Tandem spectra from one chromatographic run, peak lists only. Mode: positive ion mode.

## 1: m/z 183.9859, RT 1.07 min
dominant (25-100%): m/z 84.958 / 89.057 / 91.056 / 93.070 / 97.065 / 97.968 / 97.981 / 114.962 / 118.941 / 125.067 / 125.991 / 141.958 / 143.995 / 155.072 / 159.969 / 160.057 / 160.965 / 162.007 / 168.856 / 170.070 / 177.981 / 179.965

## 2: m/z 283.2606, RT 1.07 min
dominant (25-100%): m/z 99.116 / 109.098 / 123.116 / 125.059 / 139.105 / 148.097 / 158.114 / 170.122 / 195.181 / 215.059 / 223.068 / 225.222 / 226.869 / 240.907 / 260.930 / 264.035 / 265.263

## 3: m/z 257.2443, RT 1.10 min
dominant (25-100%): m/z 87.949 / 101.093 / 105.028 / 106.849 / 125.036 / 150.138 / 174.073 / 182.169 / 183.080 / 186.140 / 199.086 / 234.066 / 235.068 / 236.008 / 237.899 / 250.142 / 251.099
intermediate (5-25%): m/z 85.065 / 254.002

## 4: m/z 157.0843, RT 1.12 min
dominant (25-100%): m/z 98.986 / 106.989 / 115.951 / 121.027 / 125.000 / 131.036 / 139.960 / 157.086

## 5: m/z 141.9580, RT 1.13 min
dominant (25-100%): m/z 82.027 / 83.021 / 83.086 / 84.959 / 101.075 / 113.960 / 125.093 / 131.025 / 141.954
intermediate (5-25%): m/z 100.070

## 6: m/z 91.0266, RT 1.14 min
dominant (25-100%): m/z 79.017 / 88.023 / 89.522

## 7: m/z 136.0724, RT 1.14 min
dominant (25-100%): m/z 112.528 / 130.495 / 136.071

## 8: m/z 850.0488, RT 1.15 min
dominant (25-100%): m/z 245.936 / 255.157 / 258.981 / 299.920 / 320.922 / 359.942 / 403.778 / 418.937 / 453.943 / 484.880 / 583.944 / 605.310 / 675.968 / 676.006 / 694.925 / 731.560 / 781.661 / 807.974 / 808.013 / 809.030 / 833.170 / 850.043

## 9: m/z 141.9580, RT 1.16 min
dominant (25-100%): m/z 82.027 / 98.968 / 107.084 / 114.052 / 118.966 / 123.074 / 125.022 / 125.062 / 125.098 / 131.030 / 131.969 / 132.975

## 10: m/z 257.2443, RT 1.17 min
dominant (25-100%): m/z 85.100 / 95.050 / 101.055 / 114.054 / 125.098 / 142.963 / 159.136 / 159.969 / 163.150 / 165.053 / 169.115 / 181.984 / 193.156 / 221.192 / 222.202 / 233.031 / 240.087 / 253.024 / 257.243
intermediate (5-25%): m/z 239.139

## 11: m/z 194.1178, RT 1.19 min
dominant (25-100%): m/z 97.055 / 133.928 / 152.997 / 170.963 / 176.978 / 178.040 / 179.979 / 194.117
intermediate (5-25%): m/z 135.044 / 161.050 / 164.856 / 182.881 / 184.781

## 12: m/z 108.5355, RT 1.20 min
dominant (25-100%): m/z 87.006 / 88.030 / 97.027 / 106.031

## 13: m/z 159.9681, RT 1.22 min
dominant (25-100%): m/z 97.970 / 114.089 / 116.970 / 118.937 / 125.984 / 132.974 / 141.959 / 142.965 / 143.991 / 145.971 / 157.006 / 159.967

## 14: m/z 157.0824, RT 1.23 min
dominant (25-100%): m/z 98.019 / 106.993 / 125.008 / 130.060 / 139.037 / 151.985 / 157.083
intermediate (5-25%): m/z 116.970 / 128.147 / 155.057

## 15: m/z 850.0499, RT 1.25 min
dominant (25-100%): m/z 175.974 / 227.921 / 285.012 / 313.681 / 328.963 / 366.973 / 370.959 / 391.950 / 420.815 / 459.947 / 483.686 / 541.917 / 543.983 / 560.040 / 561.198 / 563.947 / 608.753 / 718.867 / 807.995 / 808.148 / 808.994 / 850.055

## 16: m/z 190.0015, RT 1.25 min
dominant (25-100%): m/z 84.959 / 93.074 / 125.940 / 125.984 / 128.904 / 133.053 / 139.984 / 143.098 / 144.001 / 147.954 / 167.959 / 167.979 / 168.978 / 186.955

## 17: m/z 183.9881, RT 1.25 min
dominant (25-100%): m/z 97.970 / 117.983 / 127.888 / 141.959 / 159.964
intermediate (5-25%): m/z 84.944 / 93.070 / 98.968 / 109.069 / 113.962 / 116.968 / 131.975 / 141.914 / 142.963 / 160.974 / 161.969 / 162.010 / 162.960 / 170.049 / 177.984 / 179.982 / 180.025

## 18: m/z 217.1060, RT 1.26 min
dominant (25-100%): m/z 95.091 / 111.042 / 114.090 / 154.993 / 155.077 / 164.843 / 171.005 / 173.093 / 180.999 / 183.099 / 192.988 / 198.010 / 199.090 / 205.082 / 217.105
intermediate (5-25%): m/z 129.053 / 135.972

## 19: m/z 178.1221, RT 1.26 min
dominant (25-100%): m/z 79.096 / 97.972 / 115.975 / 119.050 / 120.983 / 131.966 / 150.007 / 150.992 / 159.103 / 162.017 / 178.125
intermediate (5-25%): m/z 119.154 / 164.981

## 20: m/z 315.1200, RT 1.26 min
dominant (25-100%): m/z 105.034 / 143.991 / 149.058 / 149.082 / 150.068 / 156.016 / 161.087 / 178.967 / 214.989 / 235.053 / 245.224 / 247.055 / 268.896 / 271.137 / 293.092 / 305.041 / 307.919 / 315.119
intermediate (5-25%): m/z 227.813 / 237.142

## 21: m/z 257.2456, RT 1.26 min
dominant (25-100%): m/z 85.097 / 95.083 / 97.063 / 98.078 / 121.104 / 126.027 / 160.984 / 216.025 / 222.151 / 235.043 / 235.135 / 239.145 / 239.268 / 253.059 / 257.245
intermediate (5-25%): m/z 103.073 / 179.995

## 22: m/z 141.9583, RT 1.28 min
dominant (25-100%): m/z 83.021 / 97.966 / 97.991 / 100.078 / 118.956 / 125.113 / 131.973

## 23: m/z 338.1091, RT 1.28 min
dominant (25-100%): m/z 123.938 / 149.136 / 210.227 / 211.951 / 215.053 / 269.104 / 274.169 / 293.048 / 311.042 / 313.216 / 332.230 / 336.184

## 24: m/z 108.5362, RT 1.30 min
dominant (25-100%): m/z 87.005 / 97.027 / 98.017 / 106.021
intermediate (5-25%): m/z 96.104

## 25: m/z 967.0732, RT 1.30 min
dominant (25-100%): m/z 922.009
intermediate (5-25%): m/z 227.924 / 233.073 / 239.115 / 247.924 / 302.080 / 321.924 / 451.938 / 490.878 / 507.501 / 516.741 / 563.966 / 565.964 / 592.206 / 637.874 / 647.054 / 655.949 / 791.982 / 872.333 / 896.286 / 924.119 / 955.625

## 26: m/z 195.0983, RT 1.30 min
dominant (25-100%): m/z 119.036 / 136.070 / 137.933 / 140.961 / 141.971 / 145.014 / 171.111 / 172.983 / 176.975 / 184.087 / 195.101
intermediate (5-25%): m/z 89.058 / 133.889 / 154.978

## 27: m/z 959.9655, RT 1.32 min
dominant (25-100%): m/z 187.047 / 274.071 / 279.159 / 311.193 / 335.908 / 349.992 / 354.892 / 384.002 / 458.946 / 498.474 / 586.844 / 665.079 / 711.552 / 752.734 / 795.960 / 806.070 / 841.799 / 941.007 / 949.203 / 958.018 / 959.977
intermediate (5-25%): m/z 472.926

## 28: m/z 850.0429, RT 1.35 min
dominant (25-100%): m/z 298.704 / 361.839 / 429.995 / 431.922 / 807.994 / 850.051
intermediate (5-25%): m/z 168.116 / 193.090 / 236.946 / 237.948 / 250.904 / 299.928 / 329.779 / 371.201 / 475.913 / 543.955 / 565.964 / 584.871 / 676.000 / 684.141 / 770.100 / 809.011

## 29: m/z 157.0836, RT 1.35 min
dominant (25-100%): m/z 77.174 / 106.990 / 133.551 / 137.054 / 157.086
intermediate (5-25%): m/z 76.660

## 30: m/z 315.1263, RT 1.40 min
dominant (25-100%): m/z 91.056 / 149.058 / 150.058 / 183.064 / 214.040 / 214.922 / 268.883 / 287.019 / 289.161 / 313.178
intermediate (5-25%): m/z 105.043 / 193.068 / 198.049 / 265.244 / 273.091 / 275.023 / 296.211 / 311.148 / 313.227 / 313.329

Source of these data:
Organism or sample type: Homo sapiens
Acquired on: maXis
Study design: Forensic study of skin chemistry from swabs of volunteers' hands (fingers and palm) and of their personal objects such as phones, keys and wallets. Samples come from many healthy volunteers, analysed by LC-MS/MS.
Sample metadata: method: C18 reverse phase, ESI positive, maXis Impact HD; material: skin swab, pinky finger; extract: ethanol-water (1:1)
Study: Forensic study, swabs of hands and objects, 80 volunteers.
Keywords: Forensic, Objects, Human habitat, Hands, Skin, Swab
